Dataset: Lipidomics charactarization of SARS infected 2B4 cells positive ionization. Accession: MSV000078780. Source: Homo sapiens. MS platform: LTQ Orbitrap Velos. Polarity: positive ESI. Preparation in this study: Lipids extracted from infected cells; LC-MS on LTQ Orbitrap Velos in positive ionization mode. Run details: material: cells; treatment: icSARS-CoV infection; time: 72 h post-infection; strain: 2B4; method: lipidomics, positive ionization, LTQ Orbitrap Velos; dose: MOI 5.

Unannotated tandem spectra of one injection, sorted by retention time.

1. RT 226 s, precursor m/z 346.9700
108.0482	10
158.8438	4
165.0945	4
179.1237	3
193.1134	3
197.1753	3
239.0391	2
240.1579	3
241.1358	2
244.0860	4
247.1105	2
249.1597	4
253.0144	2
287.2640	11
288.8325	4
290.1781	3
293.0292	2
301.1534	3
303.0874	6
305.7514	3
317.3261	5
328.2313	15
329.1131	100
330.1129	10
337.9094	6

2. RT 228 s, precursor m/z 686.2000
267.0035	2
341.0251	6
342.0547	6
342.9644	11
355.0490	8
356.0701	5
357.0931	8
429.0824	35
430.0619	26
431.0518	100
447.1792	5
550.0536	4
642.1505	2
667.8370	6
668.6022	3
669.2394	5
674.3931	5

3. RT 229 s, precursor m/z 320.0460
128.8407	4
151.1690	6
180.8598	3
195.0251	3
201.1369	6
202.0064	4
208.9686	6
211.0219	3
220.9424	3
226.0875	3
232.0732	4
235.1507	9
244.1059	6
247.0537	3
249.1698	3
257.2535	9
259.2625	3
260.1019	10
274.2751	9
276.1812	6
278.7079	7
285.1191	17
292.1012	3
296.9156	3
302.1674	75
303.0076	100
310.6886	3
311.7622	6

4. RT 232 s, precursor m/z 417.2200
109.9580	2
119.0852	100
120.0886	63
121.0920	14
128.9530	11
144.9268	5
164.9211	4
167.7890	3
188.8251	3
189.0495	20
267.0630	2
274.9085	3
285.8234	3
326.9842	3
346.9725	7
357.1246	8
387.1349	37
417.2227	6

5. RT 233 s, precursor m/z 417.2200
119.0420	79
120.0458	60
121.1494	11
127.0356	8
133.1243	7
135.0532	6
144.8239	6
221.1262	6
267.1967	9
280.1241	7
280.9001	13
296.0643	13
297.1113	31
329.1474	13
332.8930	6
343.6658	9
361.1696	5
371.1614	6
372.2578	6
373.2395	15
381.2204	16
382.1822	10
387.1171	76
399.1895	100
400.1919	24
401.1308	35
407.8578	6
408.7769	15

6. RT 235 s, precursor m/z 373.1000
133.1008	5
187.0692	2
227.0767	2
283.2467	2
313.0613	4
329.1680	4
354.3428	3
355.1579	20
356.0903	11
357.0305	100

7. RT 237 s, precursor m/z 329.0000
89.1157	14
90.1060	7
133.0144	43
134.0468	30
135.0154	10
174.9263	7
177.0103	27
178.0381	25
179.0434	8
215.1702	3
221.1127	10
222.1016	14
223.2044	8
229.1304	3
239.1803	6
240.2341	10
241.1254	3
250.9443	50
252.9481	100
266.0900	6
269.2494	3
283.2340	4
284.1750	10
285.1909	5
293.1376	6
310.2635	23
311.1826	55
312.1508	5

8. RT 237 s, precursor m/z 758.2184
124.0907	5
149.0445	38
167.0542	11
171.1451	6
184.0728	100
221.0833	19
225.0424	12
281.0506	40
299.0607	70
314.6678	5
333.6501	6
341.0175	21
344.9747	17
355.0677	18
359.0280	38
398.6904	6
415.0359	23
422.8332	6
424.1248	6
490.1906	6
568.4884	6

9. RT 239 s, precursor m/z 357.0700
91.0573	16
93.0543	4
108.0441	13
169.0966	2
191.9240	3
196.8235	2
215.8453	3
216.0668	2
241.0357	2
244.8466	2
268.9956	5
270.9741	7
285.0086	25
286.0089	15
287.0061	100
341.0349	3
357.0656	92

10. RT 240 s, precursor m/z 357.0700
114.9870	8
133.1733	4
148.9861	5
171.1594	4
227.1619	7
245.1113	13
254.2348	4
255.0920	5
257.1710	6
267.1471	16
268.0937	8
269.0403	40
271.1461	7
281.1429	12
283.2068	10
295.2310	5
311.0421	5
312.0034	6
313.0618	5
320.9664	18
322.2603	9
327.0362	10
329.1259	7
333.6655	5
338.2144	9
339.1297	100
340.0727	20
341.0359	9

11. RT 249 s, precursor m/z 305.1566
68.0948	4
116.1349	5
118.0883	4
121.9606	12
122.9914	11
131.0516	5
135.1380	11
139.0632	7
169.1236	5
173.2019	4
191.1527	8
216.0997	4
219.1225	4
221.1339	5
231.2594	7
249.1689	10
257.1756	11
259.2060	28
263.1653	8
265.2104	4
269.1628	12
270.0970	6
277.1665	7
282.0916	5
286.2345	4
287.1490	100
288.1667	18
289.9205	11

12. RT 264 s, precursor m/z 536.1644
91.0574	4
149.0445	55
167.0550	20
221.0837	10
223.0629	8
225.0423	7
239.0941	6
281.0504	61
283.0289	3
299.0609	100
326.9648	4
341.0161	7
344.9755	37
355.0688	2
359.0276	13
415.0355	11
520.9161	5

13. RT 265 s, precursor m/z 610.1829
91.0573	3
149.0445	13
167.0551	5
221.0838	22
225.0425	2
239.0941	14
266.9989	2
268.9780	3
281.0503	13
285.0087	34
299.0609	21
344.9763	6
355.0689	100
400.9843	9
415.0346	8
418.9936	7

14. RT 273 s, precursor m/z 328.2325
90.0631	30
98.9841	21
117.0912	15
133.0857	98
134.0891	56
135.0883	8
156.9315	6
170.0016	12
177.1120	13
178.1154	11
198.0837	6
202.2511	7
231.2056	8
233.0362	10
268.9782	100
293.0133	9
298.1092	8
310.0397	91
313.9427	7

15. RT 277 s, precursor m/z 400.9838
175.0983	5
201.0562	6
213.1456	4
251.1968	3
255.1781	4
281.0120	4
283.2740	5
297.2953	4
298.1181	5
299.0702	11
300.1363	26
301.1755	12
312.2821	6
325.2718	4
327.0903	4
329.0768	10
341.1914	21
344.8449	5
354.3949	3
355.1796	5
364.8600	7
371.2013	34
382.2450	13
383.2131	100
384.2110	47
385.9757	20
393.4470	9
400.9778	11

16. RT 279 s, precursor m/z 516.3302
348.8305	6
379.9101	14
380.9155	3
382.2272	4
384.0153	3
409.1699	4
411.4204	5
415.3082	4
423.8387	4
431.0142	9
444.4908	4
452.0510	3
456.3558	8
457.5045	3
460.3651	5
463.2731	3
472.2100	6
480.2875	6
481.1404	17
487.6632	3
489.7883	4
494.3510	7
497.4826	3
498.3816	52
499.2516	100
499.9250	5
506.7789	16
507.9943	14

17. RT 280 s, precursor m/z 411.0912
133.0428	6
195.1266	5
243.1966	6
280.1985	5
285.1618	6
308.2381	5
310.3738	4
313.2418	4
321.3921	4
323.1630	5
329.3102	4
337.2590	4
347.1979	4
351.3452	4
362.9520	5
365.2693	8
367.2889	7
368.3176	9
369.2286	18
375.2647	14
376.2160	7
377.2182	4
382.9583	12
392.4119	17
393.2179	100
394.1571	30
401.9381	22
402.8074	25

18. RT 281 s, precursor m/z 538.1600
149.0445	67
150.0437	7
151.0411	15
167.0549	21
184.0726	8
221.0827	12
223.0642	12
225.0571	7
281.0504	54
282.0505	23
283.0475	59
299.0609	83
300.0619	43
301.0581	100
343.0144	10
344.9741	12
345.9754	9
346.9728	36
359.0281	6
360.0288	6
361.0253	19
415.0356	7
416.0366	11
417.0337	55
460.9503	12
520.0245	5
521.9169	19
522.9140	13

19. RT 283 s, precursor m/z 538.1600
281.0314	8
282.0468	5
283.0370	11
505.0854	42
519.3809	2
520.3373	17
521.1619	100
522.0690	3
529.0342	3

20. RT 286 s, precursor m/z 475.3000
363.0889	10
415.3513	3
416.2413	9
419.2135	100
431.1752	2
445.2260	3
457.2188	17
458.3307	13
466.1911	4
466.9639	4

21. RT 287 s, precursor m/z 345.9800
108.0442	53
179.0675	2
239.0796	4
252.0527	3
268.9779	32
270.9566	9
294.9929	2
310.0403	22
311.0249	3
317.0910	3
328.0504	100
345.9770	3

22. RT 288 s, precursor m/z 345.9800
239.1211	3
302.1427	3
310.2361	2
318.1476	3
327.2113	15
328.0562	100
329.1777	19
330.0224	4
338.2379	4

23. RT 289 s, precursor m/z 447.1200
174.8944	5
307.0262	2
343.0112	5
417.1850	5
428.4113	2
429.2231	20
430.1830	15
431.0705	100
438.0569	4

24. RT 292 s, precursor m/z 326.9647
98.9841	14
131.0702	2
133.0497	3
133.0856	75
134.0889	4
168.0057	2
174.9916	4
177.1117	12
221.1013	3
221.1379	3
285.0091	2
308.0605	2
309.1899	3
311.9397	2
326.9626	100

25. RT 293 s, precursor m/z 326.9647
89.0456	22
133.0589	89
174.9294	7
177.0692	51
213.1911	2
221.0848	46
222.1551	3
239.0863	21
250.9651	81
253.2756	3
265.2382	10
267.2812	5
268.2401	3
281.1585	2
283.1621	14
291.2185	4
297.0762	3
308.3653	8
309.1572	100
310.1826	15
318.1975	6

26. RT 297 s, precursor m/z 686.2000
221.0780	2
266.9417	3
305.1701	2
341.0820	12
342.0454	10
343.0309	13
355.0900	19
356.1409	9
357.1625	12
429.0600	51
430.1024	44
431.1728	100
447.2316	6
600.8749	2
624.4052	6
626.3912	2
630.4048	2
642.3121	4
645.2150	3
649.3602	2
653.2904	3
668.1496	12
669.2964	11
674.5992	12

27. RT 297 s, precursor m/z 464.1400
140.9052	16
180.8936	34
183.7880	13
191.0705	14
265.1144	15
322.8254	77
404.9394	100
446.0037	36

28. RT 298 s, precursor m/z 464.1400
184.1129	3
196.9551	3
224.1451	3
352.6937	2
378.3026	2
387.3545	3
390.1885	3
391.9613	4
393.3407	3
398.1176	3
401.2361	3
403.3005	3
404.0727	6
419.2744	2
420.3453	6
421.1327	3
422.1637	3
424.1179	4
427.9801	3
429.2022	34
432.1178	3
432.9764	2
433.9887	4
436.0004	6
441.5376	6
446.2294	75
447.2002	100
455.8591	12

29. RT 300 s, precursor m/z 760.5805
183.9855	100
265.0433	4
280.9699	37
281.9907	18
283.0234	18
342.0454	3
415.0181	4
428.9417	13
430.1819	9
430.9922	19
432.0240	7
503.0538	13
504.1911	13
505.1167	34
506.1320	6
539.6869	5
575.5760	5
606.6218	18
624.8087	4
644.3399	4
662.0447	3
662.6776	4
711.6039	5
716.4467	6
727.8702	4
742.3823	22
743.3087	16
752.2142	5

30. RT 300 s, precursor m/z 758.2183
127.9006	5
149.0445	29
167.0553	10
184.0728	100
192.2189	5
221.0840	16
225.0431	16
239.0954	7
281.0504	33
285.0096	10
299.0609	56
341.0160	14
344.9767	13
352.7076	6
355.0674	23
359.0271	43
367.1081	6
373.7670	6
377.2983	5
401.2911	6
415.0354	23
425.2237	6
443.9290	6
606.4114	6
629.2503	6
648.3776	6
652.3375	5
742.6612	6

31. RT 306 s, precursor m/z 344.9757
133.0830	4
150.9604	3
239.1695	3
241.1470	2
257.8509	4
283.0965	3
286.0943	3
288.3100	3
299.2010	5
301.2668	4
302.9742	6
309.2261	3
313.2863	2
315.1093	2
317.1813	3
318.0616	7
326.2363	17
327.1215	97
328.1496	100
328.9355	9

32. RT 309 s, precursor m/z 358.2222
244.0420	5
263.8407	14
264.9878	7
270.0175	2
281.8434	2
297.8681	6
317.0157	13
321.8943	3
323.0768	3
339.9503	15
341.1075	100
341.9622	4
349.0872	9
350.0439	3

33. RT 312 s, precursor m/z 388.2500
273.9962	3
274.9871	3
293.8941	5
294.9224	3
328.0206	3
328.9594	2
345.0634	3
346.9166	13
347.8016	19
365.8716	3
370.0161	15
371.1574	100
372.2104	2

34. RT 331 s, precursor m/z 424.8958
158.9220	100
310.9725	8
330.9729	7
379.0050	2
383.8900	12
388.1367	3
389.2147	4
395.1682	4
406.0989	15
407.1161	27
408.1496	4
415.4869	3
416.2069	2

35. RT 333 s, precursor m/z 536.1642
91.0571	2
149.0444	41
167.0549	14
221.0835	10
223.0630	9
225.0428	3
239.0942	6
281.0503	59
299.0608	100
324.8864	5
326.9637	3
341.0169	7
344.9753	23
355.0686	2
359.0272	14
376.8866	3
395.8564	12
415.0351	34
418.8731	5
489.8435	3
520.9149	2

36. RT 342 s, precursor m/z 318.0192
148.1413	2
149.0250	2
151.0685	12
165.1945	2
203.1733	3
204.0096	7
212.2062	3
213.1902	5
230.1420	3
246.0579	5
255.1376	3
256.1862	3
258.1630	6
260.0040	2
270.1421	7
272.1535	4
274.1954	3
277.0467	8
282.1903	3
289.1730	4
290.1563	5
299.2462	9
300.1877	100
301.1491	33
309.2333	7

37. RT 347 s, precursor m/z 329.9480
163.0907	5
170.8481	2
215.9611	3
225.1479	7
226.1728	4
245.0535	2
252.9620	4
253.9977	9
269.2639	3
270.0631	3
282.1002	2
283.1906	3
284.1168	3
285.0817	2
288.8696	45
294.1640	3
299.2676	3
301.1392	4
306.8352	5
311.2876	46
312.0751	100
312.9208	29
320.2706	4
321.2752	8

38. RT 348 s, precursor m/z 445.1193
158.8932	9
331.0511	2
341.0954	6
350.9448	4
403.8475	21
404.9397	3
421.7925	3
427.0802	10
428.2092	6
429.0945	100
435.8831	3
436.8484	5

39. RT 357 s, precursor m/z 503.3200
221.1480	3
281.0229	8
362.3541	2
389.0911	8
408.9530	2
409.9003	3
415.0738	5
442.9441	3
444.0949	2
461.0807	2
461.8932	100
462.8855	18
468.3549	2
473.4107	3
479.8637	20
480.8337	4
485.1545	19
486.1176	22
487.0113	10
494.1141	5
495.0010	8

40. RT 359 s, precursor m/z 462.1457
347.9423	7
367.9170	35
368.8993	6
376.2396	2
385.9853	5
401.8902	3
402.9596	5
417.2550	3
419.9518	3
420.8580	29
421.9819	2
426.2452	3
427.1745	6
432.2555	4
438.9313	6
444.0367	37
445.0179	100
445.8087	6
452.9984	9
453.8675	3

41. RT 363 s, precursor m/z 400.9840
201.1540	8
283.2307	4
287.0417	9
299.1606	12
300.1716	15
301.1834	13
306.9755	11
309.0901	4
311.2665	5
327.1053	14
328.1982	5
329.0380	5
336.8377	4
341.0757	9
342.2345	6
355.1563	11
357.1276	5
358.8557	4
359.9160	29
360.8941	5
365.2178	4
371.1785	26
378.0168	4
383.1702	100
384.0255	41
385.9547	40
386.6769	4
392.7547	23

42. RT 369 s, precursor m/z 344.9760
231.0335	2
249.0624	3
250.8615	12
273.2002	2
284.9581	6
288.3055	4
289.1520	4
299.2179	4
303.9635	3
309.1737	5
313.1868	4
315.1356	2
326.0872	20
327.0989	100
328.1181	16
328.9980	16

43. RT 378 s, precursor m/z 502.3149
119.0849	57
133.0856	100
158.9643	45
194.0310	29
229.8459	30
243.9067	26
290.9357	53
361.2697	34
400.9716	30
409.8817	30
426.9770	32

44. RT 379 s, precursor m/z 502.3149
309.1503	3
361.3270	24
388.0518	10
389.0490	6
407.8363	9
408.9216	3
415.2534	11
442.8868	5
456.3203	2
457.4405	3
458.2122	4
459.1624	5
459.8151	7
460.8271	57
461.8688	57
466.3247	2
467.2760	4
471.5575	3
472.3226	3
478.7401	8
479.9236	12
483.2705	3
484.2113	34
485.2644	100
486.3510	3
492.5661	3
493.7629	10
494.4230	3

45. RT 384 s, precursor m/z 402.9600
115.9644	1
147.9971	1
167.0849	3
194.8738	2
195.0800	8
212.8846	2
213.0927	1
214.8765	2
232.9393	2
250.9493	3
270.2830	1
283.2626	8
289.0141	3
301.1625	2
303.8722	2
310.9993	1
324.8747	1
327.8905	3
342.8908	1
344.8802	1
344.9752	4
345.9008	2
345.9756	5
384.0575	2
385.0596	2
386.9294	7
397.8620	1
402.9573	100

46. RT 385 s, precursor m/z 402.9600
195.0546	17
249.1487	7
265.0656	6
270.8293	10
283.1824	21
288.8957	21
300.9102	7
308.9247	28
327.0057	10
329.0255	6
333.0838	5
341.1558	6
343.0605	6
347.1663	7
356.1672	4
357.1448	11
359.1436	12
361.1187	8
361.9953	14
367.2815	7
371.1256	4
375.1371	5
384.1420	18
385.1220	100
386.0551	33
386.9335	8
387.9595	29
394.1404	7

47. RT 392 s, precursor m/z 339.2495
147.1247	3
161.1216	3
165.0422	10
205.1220	2
209.1575	7
211.1074	62
223.1879	3
225.1013	22
233.1328	7
245.9239	4
251.1286	3
263.1936	5
265.1554	3
269.1414	100
279.1248	14
281.2076	4
283.0933	3
293.1248	9
295.1516	4
297.1642	4
298.0789	4
303.3005	8
304.2560	8
308.9606	3
311.1563	3
321.1874	59
322.2281	17
323.0625	4

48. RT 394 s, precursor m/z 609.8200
91.0572	4
149.0445	14
167.0547	4
221.0838	24
225.0426	3
239.0945	14
268.9769	3
281.0505	13
285.0089	36
299.0612	20
344.9746	5
355.0691	100
400.9830	8
415.0361	7
418.9949	6

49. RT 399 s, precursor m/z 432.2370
208.9583	4
210.9381	4
318.0982	5
318.9060	7
319.8929	5
320.8554	52
321.9006	7
322.8789	41
339.0991	2
343.0342	4
343.9719	11
362.1156	2
372.2708	4
386.1724	3
388.2576	2
389.0585	2
390.0625	2
391.0067	4
396.2424	3
397.1729	12
400.3159	2
402.2451	8
410.2046	3
414.1574	36
415.1630	100
416.0515	2
423.4984	5
424.1583	3

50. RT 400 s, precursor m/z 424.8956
158.9242	100
309.0678	4
310.2262	4
311.0712	8
330.9014	8
350.1321	3
351.1737	3
365.0932	3
369.2003	3
379.2717	3
381.1529	3
383.0967	2
383.9764	7
388.0019	4
389.1814	5
393.4290	3
395.2723	4
397.2179	3
406.1973	31
407.1498	52
407.9841	10
416.2284	5

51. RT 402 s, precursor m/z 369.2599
164.9959	24
195.0288	23
209.0499	27
241.0753	8
247.1761	7
255.1030	100
275.0900	6
277.1388	9
279.1711	4
281.0100	6
291.2310	2
293.1845	3
299.1020	100
309.1732	3
323.1643	8
325.1568	2
327.1259	6
333.1633	3
337.1836	3
351.1649	27
352.1655	5
